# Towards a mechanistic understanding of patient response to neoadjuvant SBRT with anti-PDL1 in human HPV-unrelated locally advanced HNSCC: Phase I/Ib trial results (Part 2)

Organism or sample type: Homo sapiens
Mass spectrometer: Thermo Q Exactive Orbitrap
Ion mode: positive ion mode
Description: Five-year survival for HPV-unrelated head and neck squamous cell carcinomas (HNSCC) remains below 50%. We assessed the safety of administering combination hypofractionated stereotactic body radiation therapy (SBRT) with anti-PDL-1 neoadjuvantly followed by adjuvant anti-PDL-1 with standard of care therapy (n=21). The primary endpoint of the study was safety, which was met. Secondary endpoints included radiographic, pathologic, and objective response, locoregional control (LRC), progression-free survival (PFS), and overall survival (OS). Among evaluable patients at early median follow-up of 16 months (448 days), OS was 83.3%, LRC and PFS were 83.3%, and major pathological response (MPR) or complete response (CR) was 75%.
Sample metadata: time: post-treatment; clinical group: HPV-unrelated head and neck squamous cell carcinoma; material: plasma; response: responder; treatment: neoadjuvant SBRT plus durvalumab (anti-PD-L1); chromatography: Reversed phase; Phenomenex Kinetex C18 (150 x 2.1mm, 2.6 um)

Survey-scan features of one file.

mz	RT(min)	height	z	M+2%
164.067	1.82	5.7e4	-	-
85.087	1.82	5.6e4	-	-
97.514	1.82	4.5e4	-	-
97.065	1.82	3.9e4	-	-
177.127	1.82	2.9e5	-	-
312.216	1.82	2.3e5	-	-
186.221	1.82	1.1e5	-	-
334.295	1.82	1.0e5	-	-
178.949	1.82	1.0e5	-	-
192.022	1.82	8.2e4	-	-
190.979	1.82	6.2e4	-	-
241.179	1.82	5.7e4	-	-
391.284	1.82	4.9e4	-	-
388.196	1.83	2.7e5	-	-
271.165	1.83	1.4e5	-	-
149.096	1.83	1.0e5	-	-
463.089	1.83	8.5e4	-	-
177.102	1.83	6.0e4	-	-
103.095	1.83	3.6e4	-	-
218.978	1.84	3.7e5	-	-
91.504	1.84	3.1e5	-	-
464.191	1.84	2.8e5	1	-
110.522	1.84	2.7e5	-	-
497.050	1.84	2.6e5	-	-
499.047	1.84	2.3e5	-	-
160.983	1.84	2.2e5	-	-
270.040	1.84	2.1e5	-	-
269.042	1.84	2.0e5	-	-
302.232	1.84	1.9e5	-	-
251.185	1.84	1.3e5	-	-
165.983	1.84	1.1e5	-	-
267.042	1.84	1.1e5	-	-
184.018	1.84	9.8e4	-	-
86.060	1.84	9.1e4	-	-
181.027	1.84	9.0e4	-	-
271.038	1.84	8.8e4	-	-
90.055	1.84	8.4e4	-	-
180.990	1.84	7.9e4	-	-
271.237	1.84	7.8e4	-	-
100.957	1.84	7.6e4	-	-
217.179	1.84	6.7e4	-	-
206.081	1.84	6.5e4	-	-
110.519	1.84	6.2e4	-	-
155.990	1.84	4.4e4	-	-
187.984	1.84	4.0e4	-	-
109.022	1.84	2.2e5	-	-
165.091	1.85	6.8e4	-	-
560.305	1.85	5.7e4	-	-
69.994	1.85	5.2e4	-	-
200.070	1.85	1.5e5	-	-
219.174	1.85	1.4e5	-	-
202.216	1.85	1.4e5	-	-
81.070	1.85	9.3e4	-	-
262.237	1.85	7.3e4	-	-
274.183	1.85	6.6e4	-	-
338.232	1.85	6.1e4	-	-
95.085	1.85	5.3e4	-	-
137.132	1.86	3.6e5	-	-
301.073	1.86	3.5e5	-	-
200.012	1.86	2.9e5	-	-
110.522	1.86	2.3e5	-	-
138.995	1.86	2.1e5	-	-
182.012	1.86	1.8e5	-	-
279.032	1.86	1.3e5	-	-
113.071	1.86	1.1e5	-	-
303.070	1.86	1.1e5	-	-
229.143	1.86	9.0e4	-	-
148.112	1.86	7.8e4	-	-
195.020	1.86	7.7e4	-	-
358.258	1.86	7.6e4	-	-
207.174	1.86	7.5e4	-	-
294.062	1.86	6.0e4	-	-
129.070	1.86	5.8e4	-	-
185.165	1.86	5.8e4	-	-
354.931	1.86	5.7e4	-	-
508.339	1.86	5.6e4	-	-
221.994	1.86	5.3e4	-	-
238.004	1.86	5.0e4	-	-
92.006	1.86	4.4e4	-	-
228.007	1.86	2.9e5	-	-
213.983	1.86	2.7e5	-	-
181.988	1.86	2.5e5	-	-
334.185	1.86	2.0e5	-	-
133.530	1.86	2.0e5	-	-
182.022	1.86	1.9e5	-	-
219.976	1.86	1.6e5	-	-
499.087	1.86	1.3e5	-	-
255.068	1.86	1.3e5	-	-
185.007	1.86	1.3e5	-	-
237.019	1.86	1.2e5	-	-
339.141	1.86	8.2e4	-	-
128.107	1.86	8.2e4	-	-
130.533	1.86	7.3e4	-	-
86.096	1.86	7.1e4	-	-
159.986	1.86	7.0e4	-	-
158.154	1.86	6.9e4	-	-
212.986	1.86	6.3e4	-	-
315.133	1.86	5.8e4	-	-
209.153	1.86	5.4e4	-	-
324.883	1.86	4.5e4	-	-
